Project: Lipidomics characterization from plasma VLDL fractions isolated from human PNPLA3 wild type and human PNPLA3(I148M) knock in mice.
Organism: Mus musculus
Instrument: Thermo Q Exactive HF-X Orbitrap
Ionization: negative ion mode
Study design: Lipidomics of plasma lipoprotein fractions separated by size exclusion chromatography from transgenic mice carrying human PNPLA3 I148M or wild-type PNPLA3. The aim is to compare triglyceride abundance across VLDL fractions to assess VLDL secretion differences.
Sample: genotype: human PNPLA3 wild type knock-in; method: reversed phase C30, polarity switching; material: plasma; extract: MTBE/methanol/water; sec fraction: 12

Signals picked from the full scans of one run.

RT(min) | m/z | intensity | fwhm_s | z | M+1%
12.45 | 355.0871 | 1.0e5 | 30 | - | -
12.45 | 624.8592 | 9.3e4 | 8 | - | -
12.45 | 386.1299 | 9.2e4 | 21 | - | -
12.45 | 372.1272 | 8.2e4 | 18 | - | -
12.45 | 362.9417 | 8.0e4 | 17 | - | -
12.45 | 638.8125 | 7.9e4 | 18 | - | -
12.45 | 278.1110 | 7.8e4 | 9 | - | -
12.45 | 735.5820 | 7.5e4 | 23 | - | -
12.47 | 652.8286 | 8.9e4 | 27 | - | -
12.47 | 576.8832 | 8.6e4 | 6 | - | -
12.47 | 616.8700 | 8.4e4 | 10 | - | -
12.47 | 540.9242 | 5.6e4 | 14 | - | -
12.48 | 756.9457 | 9.0e4 | 28 | - | -
12.49 | 654.8255 | 1.5e5 | 15 | - | -
12.49 | 231.0485 | 6.6e4 | 20 | - | -
12.49 | 600.9206 | 4.9e4 | 5 | - | -
12.51 | 287.0695 | 7.4e4 | 17 | - | -
12.51 | 554.9394 | 6.7e4 | 6 | - | -
12.51 | 634.8800 | 6.6e4 | 11 | - | -
12.53 | 358.8992 | 1.9e5 | 26 | - | -
12.53 | 219.0983 | 6.6e4 | 37 | - | -
12.54 | 224.8239 | 1.3e5 | 20 | - | -
12.54 | 315.0822 | 8.0e4 | 21 | - | -
12.54 | 325.1842 | 7.2e4 | 11 | - | -
12.54 | 403.0931 | 6.9e4 | 23 | - | -
12.56 | 762.5095 | 8.5e4 | 5 | - | -
12.58 | 224.8194 | 1.2e5 | 6 | - | -
12.60 | 245.9889 | 6.4e4 | 10 | - | -
12.61 | 334.0263 | 7.2e4 | 17 | - | -
12.63 | 814.6015 | 9.3e4 | 35 | - | -
12.64 | 202.9178 | 7.1e4 | 22 | - | -
12.66 | 624.8592 | 6.9e4 | 11 | - | -
12.66 | 311.1693 | 6.6e4 | 15 | - | -
12.66 | 616.8702 | 6.1e4 | 11 | - | -
12.67 | 467.4476 | 5.7e4 | 8 | - | -
12.69 | 250.9805 | 1.2e5 | 104 | - | -
12.69 | 304.9143 | 8.6e4 | 29 | - | -
12.69 | 701.5851 | 8.5e4 | 31 | - | -
12.69 | 642.8067 | 7.7e4 | 7 | - | -
12.69 | 300.0816 | 7.1e4 | 6 | - | -
